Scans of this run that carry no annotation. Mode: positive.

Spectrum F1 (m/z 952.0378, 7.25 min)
96.9956: 44
129.0265: 21
157.0243: 109
185.0196: 71
199.0375: 28
249.0827: 52
493.2155: 22
591.2528: 24
633.3975: 21
759.2679: 22
778.5223: 22
814.5693: 20
815.4725: 35
818.9993: 29
824.9723: 26
879.4733: 22
896.0666: 22
904.9971: 22
948.5232: 203
949.0298: 209
949.5325: 192
950.0355: 111
952.0383: 999

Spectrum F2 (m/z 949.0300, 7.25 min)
96.9976: 452
129.0277: 238
157.0253: 350
161.0587: 353
185.0245: 493
283.0080: 181
591.2607: 184
607.3779: 187
709.4593: 171
723.6049: 353
828.0041: 189
898.5180: 189
927.1707: 245
949.0217: 999

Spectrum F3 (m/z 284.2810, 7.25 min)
86.0262: 39
88.0420: 37
94.0419: 39
95.0546: 51
97.0697: 36
102.0610: 102
114.0631: 29
130.0998: 37
158.1272: 30
167.1196: 32
214.1966: 37
223.1292: 32
240.2541: 42
284.2814: 999

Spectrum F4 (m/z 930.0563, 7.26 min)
96.9956: 500
116.9891: 151
121.0719: 45
123.0521: 60
131.0057: 107
132.0098: 41
157.0249: 999
158.0257: 62
161.0568: 73
161.1081: 47
183.1160: 72
185.0228: 917
186.0268: 73
193.1012: 44
199.0399: 199
223.1500: 143
249.0817: 731
249.1691: 78
250.0913: 46
286.9848: 56
291.1431: 42
293.1944: 42
299.2028: 41
359.2498: 60
495.3032: 44
563.3656: 43
566.5583: 43
595.3977: 42
613.4112: 54
614.4127: 60
631.4175: 69
663.4538: 43
861.5086: 43
863.5059: 42

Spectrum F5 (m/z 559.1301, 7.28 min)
216.9174: 52
226.9348: 62
339.1871: 64
559.1287: 999

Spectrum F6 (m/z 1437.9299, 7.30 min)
752.4777: 14
1437.9310: 999

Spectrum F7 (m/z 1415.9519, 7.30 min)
129.0273: 446
147.0924: 205
181.0985: 169
199.1503: 137
223.1529: 774
251.1109: 183
251.1869: 197
263.1865: 999
267.2179: 422
269.1252: 203
289.2005: 197
295.2147: 145
307.2110: 324
309.1566: 165
309.2303: 160
321.2304: 243
351.2799: 179
373.2275: 172
373.2652: 374
405.2903: 246
473.3564: 187
537.3533: 221
551.3724: 188
569.3796: 241
570.3858: 138
587.3940: 487
601.4139: 214
619.4186: 487
620.4276: 202
629.4028: 210
637.4340: 247
651.4505: 228
661.4294: 236
662.4302: 180
669.4573: 251
679.4469: 142

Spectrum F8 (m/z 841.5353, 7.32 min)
101.0279: 969
123.0525: 259
129.0266: 235
147.0909: 210
155.0824: 403
159.0928: 176
161.0565: 470
183.1165: 762
213.1457: 182
215.1448: 198
223.1513: 999
231.1578: 207
249.1687: 911
291.1445: 273
293.1991: 227
305.2350: 220
309.1599: 175
317.1638: 194
337.2635: 164
341.2378: 183
359.2454: 320
399.2454: 255
409.2989: 170
545.3588: 244
546.3629: 175
563.3718: 408
564.3764: 181
581.3846: 454
595.3997: 331
613.4090: 598
614.4139: 247
631.4214: 725
632.4213: 308
663.4450: 271
681.4603: 603
682.4650: 287

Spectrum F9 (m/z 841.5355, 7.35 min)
96.9964: 217
101.0286: 999
123.0513: 379
129.0278: 325
143.0452: 202
145.0754: 303
155.0810: 427
159.0921: 172
161.0573: 407
183.1171: 533
205.1377: 180
215.1478: 176
223.1517: 929
225.0596: 225
231.1564: 208
249.1691: 809
291.1482: 269
309.1587: 180
359.2484: 246
399.2460: 181
409.2978: 209
427.3122: 186
545.3571: 341
563.3712: 422
564.3762: 184
581.3854: 380
582.3865: 173
595.3995: 348
596.3998: 195
613.4079: 488
614.4122: 242
631.4180: 614
632.4278: 184
663.4444: 250
681.4564: 613
682.4619: 186

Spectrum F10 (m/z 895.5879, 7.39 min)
120.9365: 221
185.0209: 584
283.0049: 999
284.0097: 123

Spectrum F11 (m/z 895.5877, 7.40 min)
120.9374: 197
185.0208: 549
283.0055: 999
284.0084: 48

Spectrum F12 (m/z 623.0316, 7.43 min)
289.9302: 73
290.9152: 35
331.9444: 78
351.9488: 80
353.9457: 43
373.9550: 36
393.9630: 175
413.9704: 100
415.9668: 111
455.9818: 163
457.9778: 53
475.9897: 195
477.9855: 326
478.9837: 38
535.2684: 94
540.0039: 844
541.0060: 103
558.0145: 254
621.3086: 66
623.0320: 999

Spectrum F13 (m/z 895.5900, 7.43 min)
120.9375: 210
185.0209: 494
283.0052: 999
284.0082: 88

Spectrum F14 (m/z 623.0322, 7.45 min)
289.9311: 54
331.9433: 106
351.9506: 68
353.9474: 40
393.9630: 206
413.9703: 117
415.9660: 108
455.9838: 184
457.9789: 50
475.9892: 205
477.9847: 359
478.9873: 39
540.0039: 902
541.0074: 113
558.0154: 290
621.3900: 95
623.0320: 999

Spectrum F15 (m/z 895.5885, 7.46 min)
120.9373: 294
185.0203: 588
283.0055: 999
284.0109: 88

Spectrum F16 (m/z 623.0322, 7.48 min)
269.9236: 40
289.9307: 56
291.9253: 43
331.9433: 102
333.9408: 42
351.9507: 77
393.9632: 191
413.9704: 125
415.9666: 120
455.9828: 165
457.9798: 43
475.9900: 175
477.9860: 347
478.9851: 36
540.0044: 848
541.0049: 105
558.0151: 252
623.0323: 999

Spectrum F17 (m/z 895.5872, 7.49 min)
120.9372: 284
185.0204: 639
283.0050: 999
284.0092: 67

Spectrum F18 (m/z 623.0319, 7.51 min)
269.9234: 40
289.9294: 48
291.9279: 38
331.9438: 131
333.9392: 41
351.9503: 71
353.9473: 45
393.9629: 182
413.9698: 135
415.9655: 101
455.9825: 188
457.9827: 60
475.9890: 167
477.9842: 307
540.0036: 846
541.0065: 88
558.0148: 249
559.0165: 41
623.0309: 999

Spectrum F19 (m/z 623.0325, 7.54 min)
287.9352: 35
289.9287: 43
331.9438: 76
351.9507: 65
373.9553: 45
393.9621: 195
413.9696: 126
415.9654: 98
455.9814: 132
457.9791: 49
475.9897: 168
477.9839: 326
540.0039: 818
541.0056: 85
558.0148: 242
623.0320: 999

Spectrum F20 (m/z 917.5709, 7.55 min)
104.0804: 40
142.9241: 103
266.0257: 65
286.9766: 62
304.9878: 999
305.9997: 41
310.8219: 40
510.3850: 55
914.2264: 55
915.2208: 60
917.5721: 531

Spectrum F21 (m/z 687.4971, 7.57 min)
156.0081: 57
184.0494: 93
194.9814: 261
280.2508: 150
350.9603: 60
355.0615: 145
356.0622: 66
373.2011: 171
399.2223: 56
420.2703: 80
533.4911: 226
596.1641: 226
687.4942: 999

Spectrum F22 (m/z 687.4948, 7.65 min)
137.9996: 62
156.0061: 53
176.9699: 119
184.0491: 82
194.9835: 162
280.2486: 167
284.8052: 90
341.0119: 90
346.7874: 52
355.0670: 69
356.0575: 56
359.0201: 90
373.1961: 71
533.4905: 158
534.4925: 127
614.4651: 52
628.4771: 53
685.4451: 58
687.4969: 999

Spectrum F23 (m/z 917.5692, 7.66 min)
131.0577: 40
142.9230: 110
283.0067: 52
304.9884: 999
305.9912: 44
510.4078: 40
915.5057: 40
917.5728: 560

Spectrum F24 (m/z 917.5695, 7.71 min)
142.9202: 126
283.0001: 56
304.9503: 51
304.9881: 999
305.9905: 78
306.9957: 58
510.3956: 101
653.5662: 73
654.5457: 69
666.5878: 51
710.4851: 45
914.2119: 73
917.5709: 589

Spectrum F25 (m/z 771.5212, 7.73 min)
184.0499: 202
184.8692: 63
194.9823: 999
195.9869: 84
575.5033: 52
577.5212: 120
578.5223: 44
599.5046: 41
709.4803: 48
769.4956: 193
771.5116: 146

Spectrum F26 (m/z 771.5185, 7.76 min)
176.9713: 58
184.0511: 56
194.9816: 999
195.9842: 82
575.5007: 42
577.5214: 121
599.4927: 56
769.5059: 52
771.5157: 122

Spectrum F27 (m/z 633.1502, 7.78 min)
60.9491: 11
80.9137: 14
165.0841: 11
184.8697: 14
223.0450: 42
225.0289: 15
226.0237: 13
242.8298: 17
284.9952: 14
286.9942: 13
300.0533: 24
301.0490: 19
329.2245: 31
346.7747: 17
355.0643: 22
356.0650: 11
357.0605: 63
358.0585: 14
359.0511: 11
361.0037: 13
371.0889: 18
494.4937: 19
633.1500: 999

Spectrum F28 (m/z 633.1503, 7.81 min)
184.8675: 6
223.0466: 9
225.0251: 8
283.0399: 6
284.9933: 5
285.9951: 6
286.9928: 11
300.0546: 7
301.0486: 12
355.0577: 15
356.0633: 11
357.0568: 20
358.0594: 8
360.0173: 5
371.0903: 6
373.0879: 5
633.1500: 999

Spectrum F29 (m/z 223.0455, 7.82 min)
155.9471: 169
162.9449: 188
169.0138: 257
177.9320: 135
190.9806: 737
191.9809: 141
207.0129: 748
208.0163: 173
208.9909: 999
209.9941: 197
210.9906: 120

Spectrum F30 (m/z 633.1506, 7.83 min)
80.9146: 20
100.0065: 15
105.0416: 15
167.0348: 15
223.0459: 14
285.9954: 13
286.9987: 14
301.0479: 21
310.8228: 12
346.7736: 14
355.0563: 17
356.0532: 14
357.0551: 37
375.0711: 14
494.4784: 27
633.1512: 999

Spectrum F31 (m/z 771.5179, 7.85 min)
176.9731: 52
184.0508: 111
194.9829: 999
195.9866: 44
577.5163: 96
578.5258: 97
599.4959: 57
603.5374: 45
768.4929: 55
769.4986: 61
771.5229: 133

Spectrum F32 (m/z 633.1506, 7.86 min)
90.9429: 23
128.9268: 23
162.8818: 33
184.8688: 58
216.9059: 22
284.8080: 41
346.7754: 35
355.0601: 25
494.4886: 27
495.4947: 28
618.4717: 28
633.1518: 999

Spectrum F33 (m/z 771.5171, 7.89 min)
184.0517: 99
194.9818: 999
577.5219: 119
578.5247: 65
599.4934: 41
768.4859: 64
769.5012: 65
771.5137: 200

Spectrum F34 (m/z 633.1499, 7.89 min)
184.8674: 156
355.0589: 46
362.8427: 74
494.4880: 50
633.1489: 999

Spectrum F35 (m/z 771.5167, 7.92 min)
184.0513: 65
194.9829: 999
577.5172: 176
578.5125: 57
599.4327: 44
599.4940: 54
600.4208: 42
603.5370: 62
771.5164: 218

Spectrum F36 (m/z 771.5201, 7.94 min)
184.0516: 119
194.9818: 999
195.9850: 46
577.5148: 152
599.5013: 46
603.5341: 49
771.5228: 152

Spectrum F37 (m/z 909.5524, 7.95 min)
283.0062: 999
284.0089: 99
299.0528: 65
341.2942: 51
355.0608: 83
600.4255: 46
627.5346: 117
628.5356: 72
649.5145: 199
650.5229: 109
653.5414: 45
907.3607: 341
909.5555: 391

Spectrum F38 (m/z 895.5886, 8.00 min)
120.9375: 270
185.0204: 501
283.0047: 999
284.0057: 73

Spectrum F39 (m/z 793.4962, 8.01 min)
135.0905: 24
184.0537: 337
194.9822: 195
198.9567: 216
243.0704: 23
284.8013: 58
301.2057: 26
413.2606: 22
446.7128: 21
491.2570: 123
492.2588: 48
511.2297: 37
543.2870: 53
544.3094: 26
577.5202: 78
603.5303: 54
625.5078: 29
631.3761: 22
703.4202: 22
791.4799: 46
791.5632: 25
793.4908: 999

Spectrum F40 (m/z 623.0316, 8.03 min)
289.9314: 45
331.9424: 78
351.9510: 50
353.9464: 52
393.9624: 169
413.9692: 117
415.9650: 102
455.9815: 151
457.9783: 57
475.9900: 171
477.9846: 308
540.0037: 813
541.0085: 106
558.0162: 234
623.0316: 999

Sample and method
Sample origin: Cyanobacteria
Mass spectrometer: maXis
Run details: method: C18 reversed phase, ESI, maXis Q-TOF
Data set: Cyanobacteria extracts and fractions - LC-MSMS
